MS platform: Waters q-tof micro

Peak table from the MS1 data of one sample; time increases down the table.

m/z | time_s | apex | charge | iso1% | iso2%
723.503 | 573 | 5.7e2 | - | - | -
267.968 | 574 | 1.1e3 | - | - | -
242.926 | 574 | 8.8e2 | - | - | -
365.274 | 574 | 5.2e2 | - | - | -
339.357 | 574 | 4.7e2 | - | - | -
665.451 | 574 | 5.0e2 | - | - | -
171.991 | 574 | 4.5e2 | - | - | -
279.091 | 574 | 6.2e2 | - | - | -
129.054 | 574 | 5.9e2 | - | - | -
360.326 | 574 | 4.8e2 | - | - | -
393.302 | 574 | 8.2e2 | - | - | -
216.922 | 574 | 5.4e2 | - | - | -
407.337 | 574 | 5.1e2 | - | - | -
736.538 | 574 | 5.0e2 | - | - | -
125.108 | 574 | 4.9e2 | - | - | -
701.401 | 575 | 1.1e3 | - | - | -
498.899 | 575 | 7.6e2 | - | - | -
133.094 | 575 | 6.1e2 | - | - | -
128.954 | 575 | 5.0e2 | - | - | -
283.174 | 575 | 9.8e2 | - | - | -
377.328 | 575 | 5.7e2 | - | - | -
178.162 | 575 | 5.1e2 | - | - | -
570.459 | 575 | 7.9e2 | - | - | -
512.422 | 575 | 7.7e2 | - | - | -
377.320 | 575 | 5.4e2 | - | - | -
144.983 | 576 | 9.9e2 | - | - | -
84.960 | 576 | 4.9e2 | - | - | -
686.450 | 576 | 4.7e2 | - | - | -
441.299 | 576 | 4.6e2 | - | - | -
279.095 | 576 | 6.1e2 | - | - | -
321.314 | 576 | 5.2e2 | - | - | -
614.480 | 576 | 6.8e2 | - | - | -
145.016 | 576 | 4.5e2 | - | - | -
150.026 | 576 | 6.6e2 | - | - | -
526.424 | 576 | 5.7e2 | - | - | -
255.954 | 576 | 4.7e2 | - | - | -
708.503 | 576 | 9.1e2 | - | - | -
540.446 | 576 | 6.4e2 | - | - | -
393.298 | 577 | 9.6e2 | - | - | -
770.841 | 577 | 4.6e2 | - | - | -
217.103 | 577 | 7.0e2 | - | - | -
267.967 | 577 | 9.5e2 | - | - | -
192.887 | 577 | 6.5e2 | - | - | -
413.268 | 577 | 6.2e2 | - | - | -
90.986 | 577 | 6.0e2 | - | - | -
365.280 | 577 | 5.3e2 | - | - | -
211.913 | 577 | 4.7e2 | - | - | -
362.923 | 577 | 1.2e3 | - | - | -
371.317 | 577 | 6.5e2 | - | - | -
243.944 | 577 | 6.2e2 | - | - | -
437.182 | 577 | 4.6e2 | - | - | -
243.940 | 578 | 6.7e2 | - | - | -
220.932 | 578 | 5.1e2 | - | - | -
708.490 | 578 | 4.6e2 | - | - | -
326.377 | 578 | 1.2e3 | - | - | -
133.086 | 578 | 8.1e2 | - | - | -
279.092 | 578 | 6.7e2 | - | - | -
304.299 | 578 | 5.2e2 | - | - | -
111.090 | 578 | 4.5e2 | - | - | -
219.178 | 578 | 1.1e3 | - | - | -
97.076 | 578 | 5.2e2 | - | - | -
512.414 | 578 | 7.5e2 | - | - | -
468.387 | 578 | 5.9e2 | - | - | -
723.507 | 579 | 1.0e3 | - | - | -
102.091 | 579 | 6.0e2 | - | - | -
685.437 | 579 | 1.0e3 | 1 | 58 | -
570.461 | 579 | 6.3e2 | - | - | -
658.512 | 579 | 5.5e2 | - | - | -
220.937 | 579 | 5.1e2 | - | - | -
242.925 | 579 | 1.0e3 | - | - | -
194.886 | 579 | 6.9e2 | - | - | -
707.483 | 579 | 6.9e2 | - | - | -
221.118 | 579 | 5.3e2 | - | - | -
369.350 | 579 | 5.3e2 | - | - | -
111.044 | 579 | 5.2e2 | - | - | -
614.479 | 580 | 5.9e2 | - | - | -
360.323 | 580 | 4.8e2 | - | - | -
217.106 | 581 | 6.0e2 | - | - | -
279.096 | 581 | 7.0e2 | - | - | -
164.143 | 581 | 5.2e2 | - | - | -
288.924 | 581 | 1.1e3 | - | - | -
267.969 | 581 | 1.0e3 | - | - | -
371.321 | 581 | 4.6e2 | - | - | -
269.967 | 581 | 1.0e3 | - | - | -
145.018 | 581 | 4.9e2 | - | - | -
407.332 | 581 | 6.5e2 | - | - | -
468.392 | 582 | 4.9e2 | - | - | -
241.003 | 582 | 6.7e2 | - | - | -
327.200 | 582 | 4.9e2 | - | - | -
151.097 | 582 | 1.1e3 | - | - | -
496.416 | 582 | 4.6e2 | - | - | -
357.148 | 582 | 4.5e2 | - | - | -
185.116 | 583 | 5.7e2 | - | - | -
393.319 | 583 | 5.0e2 | - | - | -
251.170 | 583 | 4.8e2 | - | - | -
447.903 | 583 | 5.5e2 | - | - | -
570.459 | 583 | 6.8e2 | - | - | -
164.010 | 583 | 6.3e2 | - | - | -
377.324 | 583 | 5.6e2 | - | - | -
363.313 | 583 | 4.8e2 | - | - | -
